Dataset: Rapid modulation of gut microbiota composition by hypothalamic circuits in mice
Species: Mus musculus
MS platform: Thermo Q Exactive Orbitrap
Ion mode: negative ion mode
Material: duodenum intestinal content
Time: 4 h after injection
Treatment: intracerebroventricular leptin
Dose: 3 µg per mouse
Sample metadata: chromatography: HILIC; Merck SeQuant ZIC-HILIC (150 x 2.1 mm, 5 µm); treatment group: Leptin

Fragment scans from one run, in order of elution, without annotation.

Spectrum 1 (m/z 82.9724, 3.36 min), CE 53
76.017 [91%]; 53.082 [100%]; 52.044 [73%].

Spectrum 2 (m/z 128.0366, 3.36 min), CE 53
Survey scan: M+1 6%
128.037 [100%]; 107.855 [15%]; 91.992 [20%]; 87.443 [13%]; 83.370 [16%]; 69.420 [12%]; 57.203 [10%]; 51.189 [12%]; 50.089 [11%].

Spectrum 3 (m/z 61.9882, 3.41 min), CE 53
61.988 [100%].

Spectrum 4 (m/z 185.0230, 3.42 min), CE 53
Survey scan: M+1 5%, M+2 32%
135.990 [34%]; 91.990 [91%]; 68.996 [100%]; 66.037 [28%].

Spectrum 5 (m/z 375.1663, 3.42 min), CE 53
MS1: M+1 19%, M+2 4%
375.167 [100%]; 99.064 [17%]; 96.025 [18%]; 91.992 [41%]; 85.030 [27%]; 75.009 [63%]; 71.014 [23%]; 57.035 [16%].

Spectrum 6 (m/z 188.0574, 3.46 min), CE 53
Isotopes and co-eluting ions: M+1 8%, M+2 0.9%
129.040 [57%]; 129.021 [76%]; 103.061 [100%]; 102.057 [51%]; 99.010 [75%]; 91.992 [47%]; 68.998 [39%]; 59.014 [76%].

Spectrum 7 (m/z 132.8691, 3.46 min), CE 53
132.869 [91%]; 123.938 [7%]; 115.005 [10%]; 112.987 [18%]; 71.014 [8%]; 68.996 [100%]; 57.917 [6%].

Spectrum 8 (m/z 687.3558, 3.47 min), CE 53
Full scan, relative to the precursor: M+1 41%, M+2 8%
656.307 [3%]; 498.290 [81%]; 217.087 [3%]; 182.147 [3%]; 124.009 [5%]; 111.984 [2%]; 106.983 [7%]; 91.994 [3%]; 91.989 [4%]; 84.988 [2%]; 80.966 [11%]; 79.958 [100%]; 72.881 [2%].

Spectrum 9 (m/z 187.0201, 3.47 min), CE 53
153.795 [81%]; 143.303 [89%]; 111.669 [100%]; 105.114 [71%]; 95.901 [78%]; 92.796 [82%]; 92.783 [73%]; 91.990 [87%]; 83.862 [65%]; 50.434 [66%].

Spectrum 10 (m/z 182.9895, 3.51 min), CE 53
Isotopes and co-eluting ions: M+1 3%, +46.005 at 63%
112.987 [25%]; 68.996 [100%].

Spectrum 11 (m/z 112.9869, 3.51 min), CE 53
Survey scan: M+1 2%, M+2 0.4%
112.987 [4%]; 68.996 [100%].

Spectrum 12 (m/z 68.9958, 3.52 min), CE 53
67.495 [85%]; 66.963 [86%]; 66.658 [85%]; 66.342 [93%]; 66.133 [82%]; 64.672 [90%]; 64.573 [93%]; 63.903 [81%]; 63.313 [93%]; 63.090 [99%]; 62.896 [87%]; 60.544 [81%]; 60.227 [89%]; 59.471 [100%]; 59.025 [89%]; 58.523 [87%]; 58.299 [82%]; 57.954 [97%]; 57.272 [85%]; 54.545 [84%]; 51.929 [89%]; 51.337 [90%].

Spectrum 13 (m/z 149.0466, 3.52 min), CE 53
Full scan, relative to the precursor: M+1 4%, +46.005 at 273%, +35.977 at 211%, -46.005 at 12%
120.193 [20%]; 116.526 [18%]; 115.462 [21%]; 112.296 [18%]; 95.484 [20%]; 84.307 [17%]; 71.014 [52%]; 65.759 [15%]; 65.709 [15%]; 63.478 [17%]; 62.611 [15%]; 59.014 [100%]; 53.896 [16%]; 53.300 [16%]; 51.540 [14%].

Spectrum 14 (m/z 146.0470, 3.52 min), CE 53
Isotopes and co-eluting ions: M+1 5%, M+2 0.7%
91.990 [55%]; 88.927 [32%]; 85.049 [43%]; 80.017 [34%]; 75.028 [53%]; 74.025 [100%]; 60.999 [26%]; 57.062 [28%].

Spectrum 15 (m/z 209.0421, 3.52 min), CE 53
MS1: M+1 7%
120.252 [3%]; 82.733 [3%]; 74.025 [3%]; 73.349 [3%]; 61.988 [100%].

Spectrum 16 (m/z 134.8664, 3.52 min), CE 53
134.867 [100%]; 109.923 [7%]; 99.927 [7%]; 92.026 [12%]; 91.993 [42%]; 89.025 [18%]; 65.015 [8%].

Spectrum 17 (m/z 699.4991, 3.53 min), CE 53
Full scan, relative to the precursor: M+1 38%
699.504 [12%]; 504.697 [4%]; 283.266 [9%]; 103.897 [4%]; 91.993 [21%]; 79.958 [7%]; 78.959 [100%].

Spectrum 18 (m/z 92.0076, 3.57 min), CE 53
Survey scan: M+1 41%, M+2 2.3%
82.924 [100%]; 77.019 [100%]; 64.203 [72%].

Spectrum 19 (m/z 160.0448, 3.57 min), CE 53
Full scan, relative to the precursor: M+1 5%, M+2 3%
137.244 [96%]; 95.465 [96%]; 87.715 [100%]; 82.317 [92%]; 72.252 [85%].

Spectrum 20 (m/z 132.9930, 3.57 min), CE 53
112.987 [16%]; 102.954 [7%]; 91.989 [10%]; 87.995 [7%]; 68.996 [100%]; 51.969 [7%].

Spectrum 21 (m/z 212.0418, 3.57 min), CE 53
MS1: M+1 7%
155.908 [3%]; 91.992 [3%]; 84.871 [3%]; 61.988 [100%].

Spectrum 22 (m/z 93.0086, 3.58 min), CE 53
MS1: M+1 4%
93.010 [100%]; 65.999 [28%]; 65.014 [60%]; 64.007 [47%].

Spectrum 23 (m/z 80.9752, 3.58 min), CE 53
67.567 [92%]; 63.404 [91%]; 57.969 [81%]; 55.909 [80%]; 52.660 [100%].

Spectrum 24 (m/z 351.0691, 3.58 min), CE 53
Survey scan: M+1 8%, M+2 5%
351.069 [71%]; 304.938 [67%]; 215.084 [59%]; 128.037 [100%]; 91.992 [75%]; 84.982 [48%].

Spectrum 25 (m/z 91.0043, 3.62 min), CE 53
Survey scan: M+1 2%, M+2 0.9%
79.341 [96%]; 76.529 [100%]; 67.972 [90%].

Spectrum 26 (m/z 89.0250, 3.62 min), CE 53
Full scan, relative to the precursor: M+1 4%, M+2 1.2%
89.025 [100%]; 87.009 [2%]; 71.014 [3%].

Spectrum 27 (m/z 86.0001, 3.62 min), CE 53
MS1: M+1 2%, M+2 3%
86.000 [100%]; 69.158 [6%]; 68.173 [6%]; 57.745 [7%]; 50.232 [5%].

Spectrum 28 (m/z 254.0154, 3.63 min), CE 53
210.400 [7%]; 142.875 [6%]; 81.065 [5%]; 74.282 [5%]; 61.988 [100%].

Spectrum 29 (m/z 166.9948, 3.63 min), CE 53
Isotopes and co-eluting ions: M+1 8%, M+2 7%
119.855 [26%]; 91.992 [28%]; 68.996 [100%]; 61.976 [19%]; 56.084 [18%]; 55.071 [17%].

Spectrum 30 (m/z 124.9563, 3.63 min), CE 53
96.961 [100%]; 79.958 [15%]; 64.931 [8%]; 61.988 [15%]; 58.056 [6%]; 56.970 [5%].

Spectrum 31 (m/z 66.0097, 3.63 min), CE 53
66.010 [100%]; 59.143 [1%]; 53.241 [1%]; 50.116 [1%].

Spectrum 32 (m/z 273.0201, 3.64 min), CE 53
234.918 [24%]; 221.514 [21%]; 181.410 [27%]; 136.234 [22%]; 104.192 [20%]; 89.025 [45%]; 81.420 [19%]; 80.228 [25%]; 79.258 [25%]; 68.996 [100%]; 61.335 [18%]; 57.292 [18%].

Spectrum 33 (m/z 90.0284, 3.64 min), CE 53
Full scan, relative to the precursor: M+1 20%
90.029 [100%]; 64.279 [31%]; 53.454 [24%].

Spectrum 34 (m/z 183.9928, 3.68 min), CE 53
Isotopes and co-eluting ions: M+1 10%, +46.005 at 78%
183.992 [7%]; 156.052 [5%]; 113.990 [26%]; 112.987 [8%]; 91.992 [6%]; 69.999 [56%]; 68.996 [100%].

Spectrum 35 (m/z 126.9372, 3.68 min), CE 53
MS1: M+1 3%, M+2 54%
91.994 [19%]; 91.988 [27%]; 82.947 [100%].

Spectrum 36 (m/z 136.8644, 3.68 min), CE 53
136.865 [100%]; 93.035 [23%]; 91.956 [13%]; 59.364 [12%].

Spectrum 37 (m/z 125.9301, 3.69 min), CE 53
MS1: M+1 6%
125.930 [100%]; 115.588 [59%]; 91.991 [84%]; 79.720 [57%]; 74.854 [53%]; 51.377 [46%].

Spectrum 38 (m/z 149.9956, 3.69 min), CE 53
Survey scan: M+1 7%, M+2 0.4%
91.994 [100%]; 87.011 [27%]; 85.936 [30%]; 82.356 [28%]; 76.626 [26%]; 64.310 [25%].

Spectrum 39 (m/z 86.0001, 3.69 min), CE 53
62.711 [100%]; 56.622 [81%]; 54.905 [85%].

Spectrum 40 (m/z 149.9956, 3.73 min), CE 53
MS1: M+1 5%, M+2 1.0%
149.996 [100%]; 136.964 [24%]; 106.006 [73%]; 91.995 [47%]; 91.989 [77%].

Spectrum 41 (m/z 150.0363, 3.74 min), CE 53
107.000 [33%]; 106.006 [76%]; 91.995 [66%]; 91.989 [100%].

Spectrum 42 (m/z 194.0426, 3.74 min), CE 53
168.085 [12%]; 106.145 [12%]; 91.991 [26%]; 62.085 [12%]; 61.988 [100%]; 60.048 [10%].

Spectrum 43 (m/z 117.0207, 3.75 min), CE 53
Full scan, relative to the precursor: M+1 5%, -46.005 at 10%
104.385 [26%]; 91.991 [100%]; 69.143 [24%]; 58.154 [24%]; 57.698 [25%]; 51.130 [23%].

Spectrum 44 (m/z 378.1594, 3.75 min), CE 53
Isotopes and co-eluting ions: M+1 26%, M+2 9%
356.119 [11%]; 304.123 [19%]; 131.012 [9%]; 93.974 [13%]; 91.992 [31%]; 79.958 [100%].

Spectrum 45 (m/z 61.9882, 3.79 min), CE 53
61.988 [100%].

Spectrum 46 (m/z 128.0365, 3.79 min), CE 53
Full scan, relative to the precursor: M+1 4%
128.037 [100%]; 96.886 [24%]; 91.991 [39%]; 78.456 [23%]; 75.785 [22%]; 74.631 [22%]; 70.605 [23%]; 68.827 [23%]; 59.140 [25%]; 51.657 [21%].

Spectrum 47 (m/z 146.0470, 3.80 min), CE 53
91.990 [100%]; 74.025 [60%]; 71.532 [22%]; 62.239 [18%].

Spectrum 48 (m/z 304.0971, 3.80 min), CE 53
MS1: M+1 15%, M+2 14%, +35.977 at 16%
245.938 [33%]; 99.057 [52%]; 91.990 [100%]; 55.922 [25%].

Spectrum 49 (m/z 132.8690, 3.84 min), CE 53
132.869 [100%]; 112.987 [8%]; 83.952 [9%]; 68.996 [94%].

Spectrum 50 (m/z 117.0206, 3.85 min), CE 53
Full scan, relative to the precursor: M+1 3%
117.021 [20%]; 99.010 [7%]; 91.993 [10%]; 73.030 [100%]; 59.021 [7%].

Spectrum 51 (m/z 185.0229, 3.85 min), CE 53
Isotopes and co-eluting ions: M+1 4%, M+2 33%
114.991 [22%]; 91.992 [100%]; 82.061 [22%]; 68.996 [88%]; 52.055 [18%].

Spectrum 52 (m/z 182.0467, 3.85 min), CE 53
138.058 [100%]; 108.047 [89%]; 76.036 [81%]; 63.927 [68%].

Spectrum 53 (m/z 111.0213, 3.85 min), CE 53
84.804 [100%]; 75.320 [99%]; 74.053 [98%]; 60.079 [83%].

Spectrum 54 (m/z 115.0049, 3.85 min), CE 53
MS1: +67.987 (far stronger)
111.040 [64%]; 91.994 [93%]; 91.989 [100%]; 55.934 [50%].

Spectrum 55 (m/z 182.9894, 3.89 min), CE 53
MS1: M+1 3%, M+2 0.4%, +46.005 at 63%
112.987 [26%]; 68.996 [100%].

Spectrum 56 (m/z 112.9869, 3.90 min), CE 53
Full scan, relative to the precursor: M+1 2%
112.987 [4%]; 68.996 [100%].

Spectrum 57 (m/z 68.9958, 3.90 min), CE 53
69.010 [100%].

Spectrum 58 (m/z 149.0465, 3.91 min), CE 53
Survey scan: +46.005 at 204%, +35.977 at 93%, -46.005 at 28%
145.563 [59%]; 98.089 [56%]; 91.991 [91%]; 84.192 [52%]; 77.774 [51%]; 64.152 [49%]; 62.264 [52%]; 60.325 [50%]; 59.014 [100%].

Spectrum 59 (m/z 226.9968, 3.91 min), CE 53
142.068 [100%]; 132.257 [95%]; 60.347 [84%]; 57.901 [80%].

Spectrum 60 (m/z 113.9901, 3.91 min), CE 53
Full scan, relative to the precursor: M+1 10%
111.053 [65%]; 91.994 [71%]; 91.988 [69%]; 71.894 [53%]; 69.999 [100%]; 68.996 [85%]; 68.883 [54%].

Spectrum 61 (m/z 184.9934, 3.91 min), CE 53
91.990 [62%]; 80.023 [46%]; 74.075 [38%]; 68.996 [100%].

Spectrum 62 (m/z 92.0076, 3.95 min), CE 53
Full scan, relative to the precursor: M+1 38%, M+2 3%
86.788 [91%]; 83.539 [94%]; 83.033 [100%]; 82.286 [87%]; 70.747 [81%]; 66.583 [90%]; 65.299 [76%]; 56.532 [83%]; 55.354 [77%]; 54.516 [84%]; 51.076 [82%].

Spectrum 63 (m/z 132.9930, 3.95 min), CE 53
112.987 [20%]; 73.016 [6%]; 68.996 [100%].
